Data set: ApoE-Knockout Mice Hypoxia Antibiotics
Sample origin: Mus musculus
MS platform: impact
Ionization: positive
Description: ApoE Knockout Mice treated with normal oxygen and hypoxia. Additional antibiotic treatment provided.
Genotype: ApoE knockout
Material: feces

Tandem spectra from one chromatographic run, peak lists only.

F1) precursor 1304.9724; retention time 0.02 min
1304.9773: I = 176, 724.9666: I = 79, 724.1006: I = 64, 713.9280: I = 64, 711.9504: I = 117, 705.9379: I = 59, 704.9584: I = 101, 703.9565: I = 422, 702.9661: I = 167, 701.9610: I = 1000, 701.7472: I = 88, 685.9382: I = 86, 683.9479: I = 231, 683.8632: I = 69

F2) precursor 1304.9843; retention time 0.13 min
1304.9738: I = 333, 1044.7405: I = 80, 712.0145: I = 75, 711.9615: I = 130, 703.9606: I = 621, 703.8745: I = 72, 702.9604: I = 191, 702.0651: I = 89, 701.9623: I = 1000, 701.8466: I = 104, 686.9147: I = 72, 685.9519: I = 138, 683.9566: I = 355, 602.0192: I = 89

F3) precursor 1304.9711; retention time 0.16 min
1304.9717: I = 171, 724.9349: I = 58, 713.9550: I = 73, 712.9471: I = 91, 711.9598: I = 231, 704.9784: I = 68, 704.9385: I = 99, 703.9614: I = 306, 703.8810: I = 84, 702.9612: I = 91, 701.9620: I = 1000, 685.9385: I = 149, 683.9523: I = 190, 624.4379: I = 63

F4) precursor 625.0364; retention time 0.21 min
623.0314: I = 450, 622.0285: I = 1000, 559.0200: I = 21, 558.0156: I = 89, 541.0066: I = 41, 540.0048: I = 141, 477.9881: I = 75, 475.9928: I = 42, 455.9890: I = 45, 415.9727: I = 32, 413.9752: I = 37, 393.9702: I = 54, 351.9597: I = 27, 331.9542: I = 32

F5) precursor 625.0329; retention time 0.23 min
623.0289: I = 381, 622.0272: I = 1000, 558.0154: I = 87, 541.0079: I = 60, 540.0075: I = 238, 477.9874: I = 92, 475.9912: I = 72, 455.9887: I = 47, 415.9724: I = 46, 413.9758: I = 46, 393.9692: I = 85, 290.9282: I = 39, 289.9402: I = 34, 125.9914: I = 32

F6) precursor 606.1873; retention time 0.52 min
349.1055: I = 182, 348.1034: I = 898, 217.1199: I = 55, 214.0793: I = 43, 173.0749: I = 113, 172.0717: I = 1000, 159.0280: I = 53, 154.0607: I = 73, 141.0183: I = 45, 140.9974: I = 34, 131.0359: I = 46, 128.0449: I = 127, 126.0776: I = 96, 97.0272: I = 32

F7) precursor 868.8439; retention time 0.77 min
789.3630: I = 270, 603.2975: I = 146, 573.2485: I = 222, 555.2419: I = 193, 292.1028: I = 276, 275.0942: I = 112, 274.0909: I = 1000, 256.0810: I = 135, 217.1165: I = 164, 215.0547: I = 113, 204.0874: I = 213, 197.0437: I = 138, 186.0758: I = 139, 167.0346: I = 236

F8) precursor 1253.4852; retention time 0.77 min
948.3354: I = 150, 800.3376: I = 152, 657.2301: I = 214, 509.2440: I = 264, 495.1831: I = 412, 366.1370: I = 176, 306.1643: I = 429, 292.1036: I = 654, 275.0954: I = 168, 274.0912: I = 653, 205.0896: I = 182, 204.0861: I = 1000, 186.0753: I = 287, 126.0538: I = 158

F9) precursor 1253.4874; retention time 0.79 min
1253.4856: I = 182, 948.3275: I = 166, 800.3432: I = 236, 657.2348: I = 203, 509.2421: I = 242, 495.1800: I = 498, 366.1376: I = 189, 306.1654: I = 507, 292.1016: I = 512, 274.0914: I = 845, 204.0860: I = 1000, 189.0873: I = 193, 186.0755: I = 397, 126.0546: I = 181

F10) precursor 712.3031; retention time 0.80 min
680.3665: I = 324, 679.3619: I = 964, 476.2828: I = 440, 292.1031: I = 342, 274.0921: I = 1000, 259.1408: I = 258, 256.0788: I = 205, 197.0430: I = 317, 196.0608: I = 296, 186.0758: I = 314, 168.0678: I = 180, 167.0341: I = 392, 126.0532: I = 195, 121.0282: I = 337

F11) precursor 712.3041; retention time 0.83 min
680.3649: I = 289, 679.3604: I = 639, 477.2835: I = 145, 476.2814: I = 407, 292.1024: I = 294, 275.0935: I = 200, 274.0911: I = 1000, 256.0796: I = 177, 232.0819: I = 204, 214.0730: I = 128, 197.0439: I = 265, 179.0323: I = 159, 167.0355: I = 315, 121.0264: I = 133

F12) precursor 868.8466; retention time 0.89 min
790.3632: I = 114, 789.3616: I = 189, 603.2986: I = 97, 573.2505: I = 233, 555.2400: I = 212, 292.1027: I = 300, 275.0958: I = 153, 274.0919: I = 1000, 256.0808: I = 131, 217.1179: I = 147, 204.0872: I = 128, 197.0434: I = 167, 186.0769: I = 97, 167.0339: I = 172

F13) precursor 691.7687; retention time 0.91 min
435.2059: I = 183, 292.1013: I = 334, 274.0916: I = 1000, 219.1331: I = 177, 217.1165: I = 146, 214.0719: I = 172, 204.0868: I = 479, 197.0449: I = 377, 186.0753: I = 227, 179.0343: I = 181, 167.0345: I = 264, 144.0673: I = 125, 126.0561: I = 180, 121.0282: I = 154

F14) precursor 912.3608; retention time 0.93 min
877.3925: I = 151, 876.3945: I = 194, 660.2845: I = 360, 642.2696: I = 93, 603.2977: I = 145, 292.1032: I = 367, 275.0947: I = 128, 274.0916: I = 1000, 256.0804: I = 150, 204.0859: I = 154, 197.0421: I = 182, 186.0761: I = 127, 167.0341: I = 136, 121.0282: I = 108

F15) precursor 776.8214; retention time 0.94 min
606.3189: I = 178, 605.3063: I = 330, 516.2664: I = 294, 498.2571: I = 152, 399.1844: I = 267, 292.1015: I = 504, 275.0973: I = 273, 274.0922: I = 1000, 238.0694: I = 158, 214.0691: I = 193, 204.0855: I = 229, 197.0438: I = 262, 167.0328: I = 275, 144.0668: I = 144

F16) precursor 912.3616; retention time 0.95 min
877.3986: I = 110, 876.3933: I = 331, 660.2839: I = 203, 642.2740: I = 80, 624.2617: I = 81, 292.1021: I = 310, 275.0930: I = 103, 274.0912: I = 1000, 256.0807: I = 104, 217.1189: I = 85, 204.0876: I = 177, 197.0445: I = 94, 179.0335: I = 92, 167.0341: I = 172

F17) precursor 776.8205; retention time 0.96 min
606.3136: I = 247, 605.3118: I = 436, 498.2600: I = 195, 399.1883: I = 229, 292.1020: I = 284, 275.0968: I = 181, 274.0915: I = 1000, 256.0797: I = 182, 229.1170: I = 170, 204.0860: I = 365, 197.0443: I = 290, 179.0346: I = 139, 167.0334: I = 238, 121.0282: I = 172

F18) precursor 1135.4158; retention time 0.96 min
857.3122: I = 101, 657.2314: I = 226, 528.1871: I = 111, 367.1432: I = 147, 366.1390: I = 638, 292.1025: I = 416, 275.0955: I = 171, 274.0912: I = 1000, 204.0862: I = 877, 186.0776: I = 169, 168.0647: I = 353, 167.0331: I = 121, 138.0533: I = 332, 126.0561: I = 104

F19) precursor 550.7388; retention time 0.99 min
444.2417: I = 180, 426.2350: I = 162, 274.0882: I = 352, 232.0839: I = 232, 230.1141: I = 173, 215.1390: I = 1000, 197.0439: I = 350, 196.0609: I = 166, 186.0758: I = 245, 185.0921: I = 151, 167.0350: I = 344, 140.0713: I = 171, 138.0520: I = 203, 121.0285: I = 339

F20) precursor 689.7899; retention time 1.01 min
435.2062: I = 269, 292.1019: I = 328, 274.0916: I = 1000, 256.0805: I = 150, 219.1358: I = 228, 215.0540: I = 120, 204.0855: I = 303, 201.1232: I = 122, 197.0437: I = 301, 186.0766: I = 224, 179.0330: I = 120, 167.0335: I = 287, 126.0558: I = 159, 121.0286: I = 150

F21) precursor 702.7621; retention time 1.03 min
660.2638: I = 231, 457.1880: I = 182, 314.0838: I = 167, 292.0978: I = 242, 275.0939: I = 176, 274.0901: I = 1000, 256.0815: I = 180, 219.1357: I = 219, 214.0717: I = 148, 204.0874: I = 330, 197.0453: I = 419, 167.0356: I = 405, 151.0367: I = 203, 126.0561: I = 182

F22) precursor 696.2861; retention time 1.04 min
292.1033: I = 199, 275.0938: I = 134, 274.0913: I = 1000, 256.0800: I = 155, 219.1319: I = 132, 215.1397: I = 281, 215.0533: I = 128, 197.0432: I = 237, 186.0735: I = 188, 179.0345: I = 126, 167.0328: I = 251, 138.0537: I = 122, 126.0570: I = 132, 121.0284: I = 182

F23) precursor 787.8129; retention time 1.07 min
605.3116: I = 249, 516.2644: I = 146, 498.2616: I = 171, 476.1355: I = 137, 399.1851: I = 215, 292.1036: I = 324, 275.0946: I = 329, 274.0904: I = 1000, 256.0832: I = 202, 215.0577: I = 187, 204.0853: I = 301, 197.0445: I = 203, 179.0342: I = 197, 167.0352: I = 278

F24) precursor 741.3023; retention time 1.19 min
534.2713: I = 179, 306.1612: I = 196, 292.1008: I = 157, 274.0941: I = 1000, 256.0850: I = 163, 229.1126: I = 159, 214.0703: I = 129, 204.0872: I = 407, 196.0602: I = 145, 189.0894: I = 214, 186.0723: I = 157, 168.0633: I = 169, 138.0537: I = 171, 101.0241: I = 125

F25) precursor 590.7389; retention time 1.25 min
292.1007: I = 431, 275.0972: I = 265, 274.0903: I = 1000, 232.0796: I = 299, 214.0718: I = 325, 204.0872: I = 688, 198.0443: I = 273, 197.0446: I = 488, 186.0770: I = 514, 167.0335: I = 504, 166.0498: I = 273, 154.0525: I = 299, 138.0524: I = 327, 121.0276: I = 452

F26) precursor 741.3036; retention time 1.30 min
534.2737: I = 325, 366.1437: I = 190, 306.1613: I = 270, 292.1014: I = 333, 274.0926: I = 1000, 229.1193: I = 298, 204.0881: I = 234, 197.0449: I = 433, 186.0771: I = 273, 178.0480: I = 267, 167.0317: I = 215, 166.0520: I = 179, 144.0666: I = 198, 121.0264: I = 209

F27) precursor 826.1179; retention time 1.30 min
624.0342: I = 36, 623.0306: I = 150, 622.0281: I = 1000, 539.9934: I = 29, 470.2562: I = 25, 274.0885: I = 27, 206.1001: I = 45, 205.0974: I = 163, 189.0741: I = 62, 188.0698: I = 233, 186.0768: I = 29, 146.0578: I = 26, 138.0530: I = 35, 121.0311: I = 31

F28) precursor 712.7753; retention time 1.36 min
399.1900: I = 225, 334.1168: I = 228, 316.1014: I = 565, 292.1019: I = 471, 274.0910: I = 1000, 238.0696: I = 220, 219.1348: I = 292, 215.0562: I = 256, 214.0702: I = 317, 204.0858: I = 468, 201.1222: I = 350, 179.0336: I = 350, 167.0350: I = 578, 138.0538: I = 358

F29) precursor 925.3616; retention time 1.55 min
534.2739: I = 341, 498.2546: I = 124, 495.1865: I = 245, 368.1272: I = 305, 325.1404: I = 156, 324.1364: I = 1000, 307.1103: I = 264, 292.1042: I = 171, 279.1142: I = 148, 274.0928: I = 364, 204.0862: I = 360, 186.0772: I = 138, 175.0856: I = 245, 151.0870: I = 154

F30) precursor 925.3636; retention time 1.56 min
535.2791: I = 136, 534.2745: I = 475, 495.1777: I = 153, 368.1253: I = 284, 325.1391: I = 169, 324.1362: I = 1000, 307.1106: I = 332, 306.1672: I = 112, 292.1032: I = 187, 274.0915: I = 293, 204.0865: I = 355, 189.0721: I = 135, 175.0855: I = 142, 160.0423: I = 114
